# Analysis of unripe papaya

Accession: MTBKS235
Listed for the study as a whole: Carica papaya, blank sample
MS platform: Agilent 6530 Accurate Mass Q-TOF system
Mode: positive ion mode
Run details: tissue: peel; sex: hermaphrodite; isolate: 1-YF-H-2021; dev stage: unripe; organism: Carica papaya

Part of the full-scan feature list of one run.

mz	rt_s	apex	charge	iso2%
139.966	103	1.8e3	-	-
116.978	103	1.6e3	-	-
117.936	103	2.0e3	-	-
154.965	103	1.8e3	-	-
159.970	103	1.4e3	-	-
156.969	103	1.2e3	-	-
111.985	103	1.9e3	-	-
123.593	104	1.3e3	-	-
309.167	104	2.7e3	-	-
318.128	104	1.6e3	-	-
246.179	104	1.3e3	-	-
132.131	104	2.7e3	-	-
148.116	104	1.9e3	-	-
116.070	104	1.4e3	-	-
307.195	104	1.4e3	-	-
291.154	104	1.3e3	-	-
181.063	104	1.2e3	-	-
157.078	104	1.2e3	-	-
307.198	105	1.5e3	-	-
300.118	105	1.4e3	-	-
188.175	105	2.3e3	-	-
106.004	105	2.6e3	-	-
215.102	105	2.6e3	-	-
165.076	106	1.4e3	-	-
110.071	106	2.9e3	-	-
227.114	107	1.6e3	-	-
143.573	107	1.3e3	-	-
276.873	107	1.3e3	-	-
224.115	107	1.2e3	-	-
352.816	107	2.6e3	-	-
190.910	107	1.5e3	-	-
610.712	108	1.5e3	-	-
442.795	108	3.0e3	-	-
460.766	108	2.1e3	-	-
528.755	108	1.6e3	-	-
358.832	108	1.5e3	-	-
208.884	108	3.1e3	-	-
190.162	108	3.0e3	-	-
544.729	108	2.7e3	-	-
374.809	108	1.7e3	-	-
626.695	108	1.5e3	-	-
342.110	108	2.1e3	-	-
246.182	108	1.2e3	-	-
444.793	108	1.2e3	-	-
959.964	109	3.0e3	-	-
612.801	109	1.2e3	-	-
298.994	109	1.3e3	-	-
460.852	109	1.8e3	-	-
628.778	109	1.5e3	-	-
630.772	109	1.2e3	-	-
380.071	109	1.2e3	-	-
376.895	109	2.8e3	-	-
294.931	109	1.4e3	-	-
270.940	110	1.3e3	-	-
173.015	110	1.9e3	-	-
371.024	110	2.4e3	-	-
526.997	110	1.3e3	-	-
541.035	110	1.3e3	-	-
215.100	111	2.6e3	-	-
548.991	111	2.6e3	-	-
158.000	111	2.3e3	-	-
162.075	111	2.2e3	-	-
363.009	111	2.0e3	-	-
152.578	111	1.2e3	-	-
356.990	111	2.2e3	-	-
143.573	111	1.4e3	-	-
128.955	111	1.4e3	-	-
222.029	111	3.1e3	-	-
289.073	111	2.2e3	-	-
232.984	111	1.6e3	-	-
286.139	111	1.2e3	-	-
96.962	111	1.2e3	-	-
182.986	112	1.7e3	-	-
203.100	112	2.5e3	-	-
175.975	112	1.4e3	-	-
381.079	112	3.1e3	-	-
317.092	112	2.2e3	-	-
304.078	112	2.1e3	-	-
450.082	112	1.4e3	-	-
200.000	112	1.2e3	-	-
466.200	112	1.2e3	-	-
347.083	112	2.7e3	-	-
265.113	112	2.1e3	-	-
215.102	112	2.1e3	-	-
451.097	112	2.1e3	-	-
276.046	112	1.5e3	-	-
314.031	112	1.5e3	-	-
142.024	112	1.5e3	-	-
342.138	112	1.5e3	-	-
140.960	112	1.4e3	-	-
317.037	112	1.3e3	-	-
480.079	113	2.5e3	-	-
182.982	113	1.5e3	-	-
99.007	113	2.7e3	-	-
202.070	113	1.7e3	-	-
154.051	113	1.5e3	-	-
85.047	113	1.3e3	-	-
284.081	114	3.1e3	-	-
115.050	114	1.6e3	-	-
644.138	114	1.3e3	-	-
321.034	114	1.3e3	-	-
161.068	114	1.2e3	-	-
60.080	114	3.1e3	-	-
265.108	114	2.5e3	-	-
296.250	114	2.5e3	-	-
241.082	114	2.0e3	-	-
231.097	114	1.8e3	-	-
154.048	114	1.5e3	-	-
643.137	115	3.0e3	-	-
70.029	115	1.8e3	-	-
476.175	115	1.3e3	-	-
642.134	115	1.2e3	-	-
242.067	115	2.1e3	-	-
447.010	115	2.0e3	-	-
145.056	115	1.8e3	-	-
367.045	115	2.9e3	-	-
349.033	115	2.2e3	-	-
56.050	115	1.5e3	-	-
232.085	115	1.3e3	-	-
417.009	115	1.3e3	-	-
643.134	116	2.8e3	-	-
122.054	116	3.0e3	-	-
253.109	116	1.7e3	-	-
333.063	116	1.6e3	-	-
200.050	116	1.6e3	-	-
182.979	116	1.3e3	-	-
279.111	116	2.9e3	-	-
200.042	116	1.8e3	-	-
212.080	116	1.6e3	-	-
150.060	116	1.3e3	-	-
228.086	117	1.3e3	-	-
959.970	117	1.2e3	-	-
231.102	117	1.2e3	-	-
194.044	117	1.4e3	-	-
98.059	117	2.0e3	-	-
529.094	118	2.4e3	-	-
247.089	118	1.6e3	-	-
176.091	118	1.3e3	-	-
513.028	118	2.3e3	-	-
128.070	118	1.9e3	-	-
299.061	118	1.8e3	-	-
275.120	118	1.3e3	-	-
262.102	118	2.9e3	-	-
298.565	118	1.6e3	-	-
114.054	118	1.4e3	-	-
322.001	118	1.2e3	-	-
146.077	118	1.2e3	-	-
231.100	118	1.2e3	-	-
233.982	119	3.1e3	-	-
109.029	119	2.4e3	-	-
200.037	119	1.7e3	-	-
203.057	119	1.4e3	-	-
144.066	119	1.3e3	-	-
432.170	119	2.9e3	-	-
325.019	119	1.8e3	-	-
280.051	119	2.8e3	-	-
283.121	119	1.8e3	-	-
246.096	119	1.3e3	-	-
274.107	119	1.3e3	-	-
513.030	119	2.5e3	-	-
271.075	119	1.7e3	-	-
431.045	119	1.6e3	-	-
73.028	119	1.4e3	-	-
462.181	120	2.9e3	-	-
397.042	120	2.9e3	-	-
190.019	120	2.8e3	-	-
277.001	120	2.5e3	-	-
577.105	120	2.1e3	-	-
448.172	120	1.4e3	-	-
117.100	120	2.7e3	-	-
324.015	120	2.3e3	-	-
149.062	120	2.1e3	-	-
326.115	120	2.1e3	-	-
587.191	120	1.4e3	-	-
593.094	120	1.4e3	-	-
177.065	120	2.7e3	-	-
250.108	120	2.1e3	-	-
276.118	120	1.5e3	-	-
247.087	120	1.3e3	-	-
208.032	120	2.4e3	-	-
410.050	120	2.4e3	-	-
198.968	120	2.0e3	-	-
115.040	120	1.7e3	-	-
279.146	121	2.8e3	-	-
739.159	121	2.3e3	-	-
325.025	121	2.0e3	-	-
189.086	121	1.8e3	-	-
328.106	121	1.8e3	-	-
379.089	121	1.7e3	-	-
307.011	121	1.5e3	-	-
186.075	121	1.4e3	-	-
144.066	121	1.3e3	-	-
100.076	121	2.1e3	-	-
326.118	121	2.0e3	-	-
392.042	121	1.2e3	-	-
542.146	121	1.2e3	-	-
191.101	121	1.9e3	-	-
307.100	121	1.8e3	-	-
203.053	121	1.5e3	-	-
275.009	121	1.3e3	-	-
